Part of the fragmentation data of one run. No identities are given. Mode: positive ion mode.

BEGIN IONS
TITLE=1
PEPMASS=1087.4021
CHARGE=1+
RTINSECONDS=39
989.4332 999
990.4356 266
616.2374 108
971.4216 65
109.9369 52
972.4149 49
598.2279 28
109.9326 24
END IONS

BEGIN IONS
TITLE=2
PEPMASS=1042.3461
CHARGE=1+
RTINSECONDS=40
502.2415 999
968.3448 309
503.2484 134
457.2189 105
1024.3329 105
924.3143 82
969.3478 71
1042.3440 68
928.3545 67
884.3216 65
962.2951 65
555.1523 63
484.2300 61
1006.3213 57
753.2173 54
597.1616 46
485.2150 43
1025.3290 42
END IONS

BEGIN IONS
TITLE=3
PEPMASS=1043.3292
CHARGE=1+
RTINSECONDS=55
503.2255 999
969.3295 195
1025.3223 118
504.2269 78
925.3011 75
929.3289 66
485.2144 64
1043.3265 59
458.2036 59
1007.3026 56
556.1365 55
453.0951 55
970.3300 54
598.1463 37
951.3151 37
963.2775 32
677.2338 28
1026.3199 27
END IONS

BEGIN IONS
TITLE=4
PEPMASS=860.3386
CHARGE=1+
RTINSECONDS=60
832.3482 999
860.3434 540
617.2203 307
833.3531 301
788.3207 225
814.3361 208
789.3068 158
599.2080 135
816.3185 131
842.3287 117
357.1773 115
771.2971 98
238.0938 91
458.2030 63
745.2790 62
618.2263 61
761.3064 61
643.2382 56
END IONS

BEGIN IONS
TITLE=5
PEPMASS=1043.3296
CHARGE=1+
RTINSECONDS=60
503.2256 999
969.3303 276
1025.3149 132
504.2285 109
929.3309 86
925.3021 86
458.2035 82
1043.3240 68
485.2151 67
754.1979 63
1007.3032 54
885.3033 49
1026.3219 48
951.3167 45
453.0950 44
556.1389 43
497.1199 41
970.3338 36
END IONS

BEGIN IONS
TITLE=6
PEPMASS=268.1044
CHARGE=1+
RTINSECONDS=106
208.0832 999
268.1043 326
227.1393 303
236.0781 99
209.0870 45
180.0882 33
END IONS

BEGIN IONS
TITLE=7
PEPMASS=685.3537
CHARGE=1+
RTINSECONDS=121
529.2622 999
302.1715 384
359.1931 177
530.2653 141
171.0767 92
398.1676 78
511.2516 77
483.2568 75
228.0982 71
356.1935 36
341.1821 31
303.1749 28
341.1466 27
285.1198 27
416.1781 25
416.2148 25
426.1988 23
143.0817 23
END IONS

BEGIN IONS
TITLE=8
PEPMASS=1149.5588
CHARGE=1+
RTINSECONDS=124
471.2204 999
979.4490 470
809.3797 461
301.1510 226
509.2368 204
679.3456 169
651.3484 134
396.1883 131
472.2234 116
980.4504 108
810.3805 97
1149.5492 88
712.3253 71
339.1660 56
226.1193 55
171.0765 54
481.2402 52
661.3365 47
END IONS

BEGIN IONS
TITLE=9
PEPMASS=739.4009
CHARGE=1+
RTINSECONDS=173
399.2243 999
569.2936 759
171.0766 153
570.2968 129
302.1713 102
400.2274 95
268.1293 76
410.2404 57
456.2446 54
381.1774 40
515.2462 36
438.1983 35
551.2822 32
155.0818 28
438.2348 24
143.0818 24
523.2880 23
END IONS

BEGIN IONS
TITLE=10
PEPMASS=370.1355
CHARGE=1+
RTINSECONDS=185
288.1628 999
206.1904 348
370.1353 195
289.1660 97
207.1937 29
END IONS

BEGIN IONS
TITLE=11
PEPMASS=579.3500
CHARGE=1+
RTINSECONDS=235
290.1787 999
208.2062 140
291.1820 101
END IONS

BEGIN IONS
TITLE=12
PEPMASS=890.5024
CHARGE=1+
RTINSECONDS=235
312.1607 999
230.1883 309
208.2062 181
313.1640 69
290.1788 38
END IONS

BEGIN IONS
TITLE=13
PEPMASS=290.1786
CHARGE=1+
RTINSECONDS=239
290.1786 999
208.2062 697
209.2096 56
END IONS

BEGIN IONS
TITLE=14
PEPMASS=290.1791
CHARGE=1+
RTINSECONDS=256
208.2063 999
290.1788 455
209.2096 101
169.0862 24
END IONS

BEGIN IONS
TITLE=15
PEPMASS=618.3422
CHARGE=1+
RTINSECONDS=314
242.0603 999
303.0893 564
278.0815 375
302.0811 292
285.0787 209
198.0339 208
243.0687 190
218.0240 169
155.9869 125
216.0449 120
240.0810 116
184.0183 112
170.0027 110
214.0654 110
226.0291 107
260.0710 107
144.9585 89
128.9635 88
END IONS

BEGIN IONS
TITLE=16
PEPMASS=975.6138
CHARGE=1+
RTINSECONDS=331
618.3508 999
376.2238 611
134.0966 570
358.2134 427
731.4349 389
489.3079 364
245.1289 283
263.1396 232
461.3130 199
404.2192 185
356.2184 180
619.3539 136
227.1759 106
243.1344 95
199.1810 89
713.4232 89
600.3398 89
469.3024 84
END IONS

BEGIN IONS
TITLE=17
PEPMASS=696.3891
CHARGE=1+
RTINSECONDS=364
268.0759 999
269.0837 597
227.0732 430
287.0943 290
329.1049 164
286.0865 145
310.1104 88
175.9769 57
268.0997 50
203.9718 48
357.0998 44
245.0837 44
240.0809 43
270.0868 35
481.2717 32
206.0755 31
201.9561 30
224.0861 29
END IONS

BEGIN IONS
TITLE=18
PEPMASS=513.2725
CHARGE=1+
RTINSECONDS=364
313.1327 999
253.1115 349
275.1436 316
331.1433 255
271.1221 250
211.1009 186
229.1115 161
411.2689 113
233.1332 112
299.1168 94
314.1357 91
289.1329 89
116.9860 87
354.1596 86
347.2262 78
123.0418 72
259.1288 64
123.0807 61
END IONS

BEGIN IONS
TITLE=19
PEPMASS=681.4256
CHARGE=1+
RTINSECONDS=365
313.1325 999
331.1432 208
253.1114 176
271.1221 134
211.1010 101
314.1359 76
229.1115 75
354.1594 74
347.2261 69
116.9860 56
134.9967 48
289.1322 47
407.2474 28
295.1216 28
294.1379 22
END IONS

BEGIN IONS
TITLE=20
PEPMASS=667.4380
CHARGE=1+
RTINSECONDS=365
275.1436 999
233.1330 277
411.2691 249
453.2797 172
298.1585 168
435.2689 161
316.1680 112
315.1655 103
299.1530 96
317.1635 77
297.1551 69
276.1473 63
257.1325 56
256.1492 55
123.0805 54
119.0189 48
412.2722 37
436.2722 34
END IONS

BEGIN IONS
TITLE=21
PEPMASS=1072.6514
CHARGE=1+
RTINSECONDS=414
595.3709 999
482.2867 806
500.2971 405
284.2224 386
613.3815 262
399.2493 222
596.3738 173
456.2710 129
256.2271 115
472.3024 112
147.0766 102
483.2894 88
569.3542 74
312.1563 72
585.3869 70
726.4645 64
189.0872 59
330.1658 58
END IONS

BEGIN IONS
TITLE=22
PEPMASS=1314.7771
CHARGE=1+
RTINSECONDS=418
595.3710 999
482.2868 575
613.3815 453
500.2972 379
284.2224 266
726.4656 187
795.4869 155
329.1824 142
399.2493 130
596.3738 109
456.2704 104
442.2666 102
256.2274 89
472.3025 77
242.1502 72
483.2905 59
813.4967 58
585.3874 57
END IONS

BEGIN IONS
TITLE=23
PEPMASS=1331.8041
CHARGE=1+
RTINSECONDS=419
595.3709 999
613.3818 534
482.2865 392
500.2973 312
726.4667 217
795.4874 196
284.2228 161
442.2668 122
329.1823 116
596.3728 107
399.2491 85
456.2711 71
908.5702 70
813.4969 61
201.1231 55
371.1925 53
330.1658 49
595.4188 45
END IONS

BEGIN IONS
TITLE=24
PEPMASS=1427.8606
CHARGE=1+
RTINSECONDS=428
595.3708 999
613.3813 520
482.2867 519
500.2972 353
726.4654 248
284.2223 227
795.4868 189
399.2493 132
442.2665 105
242.1502 93
329.1825 90
813.4970 86
596.3741 80
256.2274 75
472.3023 70
456.2706 70
355.2345 68
585.3865 67
END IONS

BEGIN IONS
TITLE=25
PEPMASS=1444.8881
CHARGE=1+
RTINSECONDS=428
595.3709 999
613.3816 629
482.2868 408
500.2974 325
726.4659 301
795.4861 299
284.2225 160
908.5721 120
329.1820 115
442.2669 108
813.4977 95
1167.7250 94
242.1501 90
399.2491 90
596.3723 87
555.3526 82
708.4546 73
472.3035 65
END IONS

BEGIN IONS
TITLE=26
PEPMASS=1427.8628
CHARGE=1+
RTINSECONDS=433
595.3709 999
482.2869 616
613.3813 415
284.2224 308
500.2971 277
726.4644 211
795.4864 196
596.3738 173
399.2494 119
242.1503 117
442.2666 94
256.2279 85
813.5001 82
329.1820 76
472.3014 72
483.2889 65
777.4756 63
312.1551 62
END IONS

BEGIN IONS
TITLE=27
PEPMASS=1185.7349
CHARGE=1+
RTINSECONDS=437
595.3707 999
482.2868 709
500.2973 431
613.3822 308
284.2222 252
399.2497 185
472.3030 117
242.1501 98
596.3730 97
726.4650 97
795.4852 89
256.2270 84
456.2710 79
569.3558 65
483.2896 63
585.3836 61
243.1341 58
614.3848 52
END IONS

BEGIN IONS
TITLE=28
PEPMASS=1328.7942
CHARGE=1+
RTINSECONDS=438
595.3708 999
482.2867 559
613.3812 456
500.2971 385
284.2223 256
726.4645 172
795.4865 164
399.2496 140
329.1824 120
456.2702 87
442.2659 82
256.2277 81
472.3018 76
242.1500 68
585.3857 64
569.3546 60
512.2710 57
596.3725 55
END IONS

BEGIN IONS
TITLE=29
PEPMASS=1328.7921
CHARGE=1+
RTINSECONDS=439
595.3710 999
482.2869 498
613.3813 390
500.2973 315
284.2223 242
795.4863 194
399.2503 146
726.4663 136
329.1829 130
472.3017 95
256.2271 87
596.3737 83
312.1559 82
456.2703 76
442.2667 73
569.3553 72
275.1606 66
585.3884 62
END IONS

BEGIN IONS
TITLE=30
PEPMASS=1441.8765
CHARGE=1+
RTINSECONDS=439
595.3707 999
613.3812 533
482.2865 512
500.2971 362
726.4653 249
284.2223 244
795.4864 204
399.2492 128
442.2663 88
329.1823 86
813.4971 79
242.1501 78
456.2705 77
355.2342 72
585.3864 71
569.3551 68
256.2271 68
472.3021 65
END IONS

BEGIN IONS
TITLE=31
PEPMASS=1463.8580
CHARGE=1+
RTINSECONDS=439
1463.8594 999
1065.6198 141
1419.8196 20
1021.5945 19
986.2201 19
890.7254 18
1445.8468 18
936.3271 18
780.5850 17
666.3922 17
253.2219 16
780.7349 15
617.2814 15
237.7991 15
252.9381 14
500.9142 12
240.7720 12
101.0325 11
END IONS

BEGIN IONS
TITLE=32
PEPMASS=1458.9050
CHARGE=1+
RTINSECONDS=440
595.3708 999
613.3812 621
482.2868 394
726.4659 364
500.2974 311
795.4869 293
284.2223 169
908.5735 159
813.4973 120
329.1819 113
596.3737 105
614.3837 100
1167.7181 98
399.2493 97
442.2662 87
456.2716 85
355.2342 77
242.1501 58
END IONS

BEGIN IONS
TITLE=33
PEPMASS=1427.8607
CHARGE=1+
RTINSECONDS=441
581.3550 999
599.3657 593
468.2710 552
486.2813 396
712.4498 277
284.2223 244
781.4711 218
399.2494 166
442.2668 104
799.4813 96
355.2342 96
242.1501 85
329.1819 85
298.1401 78
256.2274 69
582.3585 69
1153.7101 68
894.5579 65
END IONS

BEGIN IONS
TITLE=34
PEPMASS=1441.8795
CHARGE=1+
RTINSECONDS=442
595.3706 999
482.2868 630
613.3818 510
500.2974 422
726.4632 260
795.4863 243
284.2227 211
399.2495 141
329.1821 103
442.2654 100
256.2270 81
397.2443 80
908.5723 80
355.2350 78
242.1497 77
456.2716 76
569.3547 72
585.3849 68
END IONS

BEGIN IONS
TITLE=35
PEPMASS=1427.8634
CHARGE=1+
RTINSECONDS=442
581.3553 999
468.2711 589
599.3655 553
486.2817 385
712.4499 302
284.2222 258
781.4708 235
399.2493 210
355.2343 110
242.1502 105
442.2673 98
329.1821 98
256.2271 95
799.4813 94
894.5591 84
298.1395 74
582.3562 63
571.3699 62
END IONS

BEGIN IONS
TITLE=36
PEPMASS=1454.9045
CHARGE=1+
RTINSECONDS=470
595.3717 999
482.2869 822
284.2224 606
256.2270 259
442.2653 246
312.1558 230
708.4547 213
242.1504 207
567.3765 179
424.2560 173
1126.6257 168
425.2406 161
742.4226 142
355.2352 138
510.3287 128
629.3408 127
397.2450 127
685.3820 126
END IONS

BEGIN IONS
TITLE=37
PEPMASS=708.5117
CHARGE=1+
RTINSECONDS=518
551.3289 999
607.3918 731
495.2666 681
552.3324 235
663.4545 181
608.3960 163
496.2700 113
439.2034 56
664.4574 49
123.0806 20
END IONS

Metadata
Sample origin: Pseudomonas sp. OK266
MS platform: Q Exactive
Preparation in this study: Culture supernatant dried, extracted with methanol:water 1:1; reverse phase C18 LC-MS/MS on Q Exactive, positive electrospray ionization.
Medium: R2A
Material: culture supernatant
Method: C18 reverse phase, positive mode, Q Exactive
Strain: Pseudomonas sp. OK266
Extract: methanol-water (1:1)
Dataset: Populus trees 153 microbial isolates
